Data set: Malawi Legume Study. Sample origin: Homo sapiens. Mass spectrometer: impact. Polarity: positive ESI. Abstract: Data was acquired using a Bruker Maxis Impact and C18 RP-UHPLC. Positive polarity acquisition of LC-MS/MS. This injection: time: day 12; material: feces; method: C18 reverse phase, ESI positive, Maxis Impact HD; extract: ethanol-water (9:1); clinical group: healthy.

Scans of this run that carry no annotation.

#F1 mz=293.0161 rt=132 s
MAJOR, > 20 %: 293.0169 241.0424 139.0467
MINOR, ≤ 20 %: 291.1459 275.1013 271.1593 271.0464 269.0231 266.9206 227.1214 221.0188 147.0464 108.0823 95.0939

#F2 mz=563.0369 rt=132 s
MAJOR, > 20 %: 294.0254 293.0156
MINOR, ≤ 20 %: 508.2420 489.5455 485.6986 439.1943 328.0224 311.0257 309.1234 295.0160 271.0351 264.2965 215.0527 144.0877

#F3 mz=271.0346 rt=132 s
MAJOR, > 20 %: 271.0345 156.0162
MINOR, ≤ 20 %: 157.0198 116.0333 108.0506 92.0561

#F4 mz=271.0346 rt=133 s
MAJOR, > 20 %: 271.0350 156.0163
MINOR, ≤ 20 %: 157.0187 116.0327 108.0505 92.0565

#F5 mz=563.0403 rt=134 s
MAJOR, > 20 %: 293.0198
MINOR, ≤ 20 %: 483.9873 393.0000 311.0363 311.0031 295.0102 293.2380 275.2282 275.0824 271.0384 244.9546 213.9864 201.0412 156.0160

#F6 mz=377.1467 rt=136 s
MAJOR, > 20 %: 377.1501 243.0940
MINOR, ≤ 20 %: 349.3665 331.2143 313.1716 298.9907 295.1062 285.1062 216.0828 215.1439 191.1237 172.0883 159.0937 133.0914

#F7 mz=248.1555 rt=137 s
MAJOR, > 20 %: 248.1559 229.2070 225.0956 155.1224
MINOR, ≤ 20 %: 240.1439 230.2097 226.0959 226.0609 214.0998 197.1033 131.0542 113.0721 112.1192 84.0873

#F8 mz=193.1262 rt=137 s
MAJOR, > 20 %: 193.1241 146.0615 135.0482 133.1063 91.0628
MINOR, ≤ 20 %: 173.9540 154.9995 134.1148 131.0901 124.0789 120.0844 109.0684 91.0419 77.0460

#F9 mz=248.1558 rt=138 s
MAJOR, > 20 %: 248.1561 229.2057 225.0940 155.1222
MINOR, ≤ 20 %: 240.1449 230.2070 227.1501 226.0947 210.0693 120.0617 119.0550 112.1172 107.0537 84.0882

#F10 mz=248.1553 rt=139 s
MAJOR, > 20 %: 248.1553 229.2049 226.0969 225.0947 155.1230
MINOR, ≤ 20 %: 239.1101 230.2082 227.1526 212.1795 210.0706 156.1242 129.1434 119.0540 84.0872

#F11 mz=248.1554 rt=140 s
MAJOR, > 20 %: 248.1551 229.2058 225.0947 155.1227
MINOR, ≤ 20 %: 240.1432 230.2070 227.1526 226.0980 212.1774 203.2285 129.1411 120.0622 119.0551 112.1178

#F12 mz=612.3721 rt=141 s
MAJOR, > 20 %: 612.3802 495.3019 118.0916
MINOR, ≤ 20 %: 583.2273 522.9272 520.9019 484.9479 482.5604 427.0484 420.2573 407.1155 389.0727 310.9960 301.1613

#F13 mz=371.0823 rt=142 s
MAJOR, > 20 %: 371.0818 241.0409 223.0311 205.0232
MINOR, ≤ 20 %: 259.0516 242.0419 224.0335 215.0646 197.0534 188.0144 187.0112 133.0023

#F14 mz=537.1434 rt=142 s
MAJOR, > 20 %: 390.0945 389.0918 371.0809 241.0415 223.0314 205.0206
MINOR, ≤ 20 %: 391.0957 373.0883 372.0853 259.0532 242.0456 224.0335 187.0117

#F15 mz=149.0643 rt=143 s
MAJOR, > 20 %: 149.0651 121.0708
MINOR, ≤ 20 %: 122.0754 107.0545 93.0772 77.0454

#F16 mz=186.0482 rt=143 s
MAJOR, > 20 %: 149.0650 121.0692
MINOR, ≤ 20 %: 186.0490 174.0442 161.0316 156.0379 155.9942 150.0665 132.9991 126.0581 122.0734 119.0594 118.9456 107.0575

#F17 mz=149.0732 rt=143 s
MAJOR, > 20 %: 121.0705 107.0553
MINOR, ≤ 20 %: 122.0754 93.0772

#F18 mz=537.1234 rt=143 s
MAJOR, > 20 %: 389.0917 371.0831 259.0527 241.0414 223.0307 205.0213
MINOR, ≤ 20 %: 412.1103 390.0944 372.0833 369.0974 242.0414 224.0363 206.0226 187.0104

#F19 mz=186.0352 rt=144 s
MAJOR, > 20 %: 149.0663 121.0702 107.0559
MINOR, ≤ 20 %: 181.9506 177.0254 169.0148 161.0272 150.0672 133.0018 125.9413 122.0697 95.0551 91.0637 77.0454

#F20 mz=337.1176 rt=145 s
MAJOR, > 20 %: 331.2141 320.1307 318.1458 300.1339 291.0665 273.1471 262.0806 239.0272 236.9817 223.0322 192.1001 179.0545 130.0701 86.1049

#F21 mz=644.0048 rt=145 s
MAJOR, > 20 %: 640.9958 599.1342 596.4812 595.5769 539.4679 524.0654 476.3224 465.0095 456.9714 394.1910 391.1633 383.0816 285.0954 205.0156

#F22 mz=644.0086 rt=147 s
MAJOR, > 20 %: 644.0075
MINOR, ≤ 20 %: 641.2903 597.0298 566.6169 551.1558 550.3599 543.9541 539.9666 513.1977 459.0923 430.6801 393.0121 391.7035 338.2009

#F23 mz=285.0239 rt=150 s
MAJOR, > 20 %: 285.0217 156.0169
MINOR, ≤ 20 %: 251.1019 249.9951 158.0090 130.0171 108.0484 92.0580

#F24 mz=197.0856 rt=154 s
MAJOR, > 20 %: 179.0742 137.0662
MINOR, ≤ 20 %: 197.0823 158.0064 151.9862 151.0773 151.0582 140.0456 138.0702 136.0569 134.0144 123.0880 112.9807 103.0602

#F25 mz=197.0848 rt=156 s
MAJOR, > 20 %: 179.0747 151.0804 137.0649
MINOR, ≤ 20 %: 197.0832 180.0771 152.0799

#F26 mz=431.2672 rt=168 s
MAJOR, > 20 %: 431.2640 307.1890
MINOR, ≤ 20 %: 411.8973 394.9401 389.1482 308.1621 307.1316 294.1942 255.0665 221.1305 172.1592 157.1474 114.9253 86.1048

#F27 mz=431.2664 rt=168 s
MAJOR, > 20 %: 431.2656 307.1906
MINOR, ≤ 20 %: 373.2711 373.2233 313.0855 308.1992 256.8042 242.9639 221.1280 218.0292 195.1161 193.1053 175.1239 169.1450

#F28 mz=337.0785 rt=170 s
MAJOR, > 20 %: 324.3991 254.0811 232.9361 220.0595 190.0883 183.1047 172.0606 146.1197 138.0953 138.0705
MINOR, ≤ 20 %: 311.9984 239.9030 185.1252 177.0094

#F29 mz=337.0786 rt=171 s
MAJOR, > 20 %: 321.2072 318.0407 307.9930 283.1040 271.0281 255.9922 232.9200 209.0449 191.0503 177.0286 172.0571 152.0715 138.0714 123.0998

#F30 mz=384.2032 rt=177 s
MAJOR, > 20 %: 384.2028 260.1297
MINOR, ≤ 20 %: 382.1628 364.0979 353.8976 309.0822 283.9270 259.1259 243.1164 238.0659 237.1221 207.0818 199.0917 185.0892

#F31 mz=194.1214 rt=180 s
MAJOR, > 20 %: 194.1214 135.0467
MINOR, ≤ 20 %: 191.0897 178.9604 164.0477 152.9570 147.0709 142.9813 141.9612 141.0269

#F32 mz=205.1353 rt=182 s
MAJOR, > 20 %: 205.1369
MINOR, ≤ 20 %: 201.0103 196.1317 188.9739 180.9983 179.9778 178.1248 172.0304 164.0657 163.0063 132.9830 116.0087 110.0654 97.0325

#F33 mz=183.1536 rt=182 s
MAJOR, > 20 %: 183.1539 159.9754 156.1435
MINOR, ≤ 20 %: 177.0492 176.9799 172.0703 161.9813 160.0799 155.9703 141.9652 125.9690 113.9758 101.9609 85.0705

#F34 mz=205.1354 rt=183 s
MAJOR, > 20 %: 205.1358
MINOR, ≤ 20 %: 199.0816 199.0379 196.1342 192.0379 191.8246 187.0247 178.1253 176.9816 166.0643 163.0054 161.0005 117.0399 97.9970

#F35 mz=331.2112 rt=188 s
MAJOR, > 20 %: 331.2107
MINOR, ≤ 20 %: 329.1949 311.1488 303.0655 301.0040 294.1337 253.0729 251.0298 234.0237 227.2731 210.9244 185.0357 157.0793 123.1053

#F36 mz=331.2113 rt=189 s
MAJOR, > 20 %: 331.2112
MINOR, ≤ 20 %: 329.1934 329.0040 321.7107 303.0899 298.0925 285.1904 262.8837 244.0031 184.9907 152.0744 150.0696 149.0646 113.1002

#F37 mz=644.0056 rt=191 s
MAJOR, > 20 %: 644.0117
MINOR, ≤ 20 %: 583.2578 574.2786 539.1624 511.1335 464.0358 450.0691 413.9815 405.9931 367.9786 334.2417 264.9624 211.1057 181.0824

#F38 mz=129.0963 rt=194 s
MAJOR, > 20 %: 129.0975 93.0761
MINOR, ≤ 20 %: 120.0306 111.0820 111.0635 94.0781 83.0925

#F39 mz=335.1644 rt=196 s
MAJOR, > 20 %: 303.1331 285.1262 257.1333 241.1023
MINOR, ≤ 20 %: 304.1448 284.1360 263.0506 259.1425 243.1223 229.1396 228.8838 192.1205 138.0943 107.0545

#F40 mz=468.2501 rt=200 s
MAJOR, > 20 %: 468.2505 344.1753 285.1667
MINOR, ≤ 20 %: 465.3203 465.2093 345.1794 343.1676 320.1315 282.0287 271.1438 212.1335 211.1260 130.0649 123.0468

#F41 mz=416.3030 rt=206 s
MAJOR, > 20 %: 416.3028 294.1411
MINOR, ≤ 20 %: 402.9379 394.2008 364.2822 353.0247 345.3284 322.0564 296.1661 261.1461 181.1165 141.1046 124.1244 109.1068

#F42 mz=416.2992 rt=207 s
MAJOR, > 20 %: 416.3032 294.1399
MINOR, ≤ 20 %: 393.0023 384.4669 370.1243 352.3645 295.1472 289.0853 249.1427 243.0883 237.1841 235.9427 219.1772 108.0959

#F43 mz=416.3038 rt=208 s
MAJOR, > 20 %: 416.3028
MINOR, ≤ 20 %: 414.2447 368.1780 333.2193 314.9369 294.1422 236.1329 222.0570 221.1072 176.1590 120.0893 115.0800 107.0978 76.0724

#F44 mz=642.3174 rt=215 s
MAJOR, > 20 %: 642.3168
MINOR, ≤ 20 %: 639.3132 639.2742 595.1803 568.5948 562.1816 533.6079 528.9721 497.1945 423.3120 385.7762 376.1367 338.1289 275.0081

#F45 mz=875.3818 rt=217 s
MAJOR, > 20 %: 875.3870
MINOR, ≤ 20 %: 781.3151 719.2587 704.1649 656.1760 650.7138 646.9528 597.2321 563.1933 503.1244 373.1730 365.2666 354.2552 345.0710

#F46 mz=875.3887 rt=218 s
MAJOR, > 20 %: 875.3839
MINOR, ≤ 20 %: 755.4380 671.7426 655.2700 635.8578 622.0532 611.2188 580.8511 527.3624 482.7696 265.1557 247.1468 237.1003 83.0270

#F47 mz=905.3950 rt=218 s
MAJOR, > 20 %: 905.3920
MINOR, ≤ 20 %: 903.4077 901.4190 828.9800 737.5964 683.7618 678.2717 615.8855 607.5166 598.2264 597.2061 560.2413 520.1246 104.1014

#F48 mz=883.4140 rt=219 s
MAJOR, > 20 %: 883.4121 618.2536 617.2509 439.1849 422.1628 324.0939 323.0929 291.0710 137.0632
MINOR, ≤ 20 %: 634.6186 440.2003 298.1134 201.0624 185.0631

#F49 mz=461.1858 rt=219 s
MAJOR, > 20 %: 461.1850
MINOR, ≤ 20 %: 408.1303 404.1107 395.0394 389.0561 372.6573 364.1989 314.1154 255.0929 222.8677 219.0060 207.1302 142.9442 134.0919

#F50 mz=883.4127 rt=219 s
MAJOR, > 20 %: 883.4121 617.2513 439.1874 323.0937 137.0623
MINOR, ≤ 20 %: 618.2552 615.2385 589.2746 324.1021 315.1392 298.1111 291.0674 256.0678 201.0531

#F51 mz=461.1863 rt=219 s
MAJOR, > 20 %: 461.1831
MINOR, ≤ 20 %: 459.2328 399.1189 373.1470 372.6553 332.1122 323.1352 288.1035 288.0617 284.1128 228.0814 225.0697 205.0936 201.0606

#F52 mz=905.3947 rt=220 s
MAJOR, > 20 %: 905.3954
MINOR, ≤ 20 %: 903.3793 854.7237 756.4692 682.2830 641.0608 639.2441 611.2299 605.1651 577.3480 549.6415 542.1027 305.1480 137.0659

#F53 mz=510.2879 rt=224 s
MAJOR, > 20 %: 510.2904
MINOR, ≤ 20 %: 466.1592 463.0124 443.9288 431.9002 413.3172 412.3248 407.8938 349.1534 335.2127 307.1637 251.1829 236.1573 123.0420

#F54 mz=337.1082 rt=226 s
MAJOR, > 20 %: 337.1060
MINOR, ≤ 20 %: 332.2187 327.6902 324.1391 322.9678 315.1304 313.1529 305.1500 296.1711 179.0047 158.1026 133.0646 126.0972 83.0908

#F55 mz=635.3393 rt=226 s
MAJOR, > 20 %: 635.3386 633.2510 589.3011 511.2653 510.2540 466.2295 388.1965 387.1986
MINOR, ≤ 20 %: 595.0932 387.1327 320.8516 271.1516 267.1799 239.1208

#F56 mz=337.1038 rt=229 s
MAJOR, > 20 %: 337.1086
MINOR, ≤ 20 %: 324.1466 321.2212 302.1012 294.0149 281.1183 268.0947 257.1309 176.0103 167.0330 136.0138 124.0802 121.9868 117.0553

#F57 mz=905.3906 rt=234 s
MAJOR, > 20 %: 905.3927
MINOR, ≤ 20 %: 863.7462 849.1195 761.7411 725.1503 720.2369 613.2513 597.2155 585.2471 567.6303 517.8651 491.2131 245.0879 81.8785

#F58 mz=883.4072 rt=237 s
MAJOR, > 20 %: 883.4164 351.0846 326.1138 325.1080 293.1529 267.1703 137.0653
MINOR, ≤ 20 %: 756.7074 670.1325 617.2492 301.1621 268.1769 265.0886 179.0781

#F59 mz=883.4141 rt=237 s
MAJOR, > 20 %: 883.4146 351.0833 325.1066 293.1517 293.0834 267.1746 179.0761 137.0645
MINOR, ≤ 20 %: 591.2605 352.0902 326.1139 294.1647 250.1475 223.0909

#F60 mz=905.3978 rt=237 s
MAJOR, > 20 %: 905.3942
MINOR, ≤ 20 %: 879.6155 742.6169 697.1337 652.4109 613.2481 611.9331 589.0481 579.7304 551.1637 448.1814 273.0823 266.0988 177.0596
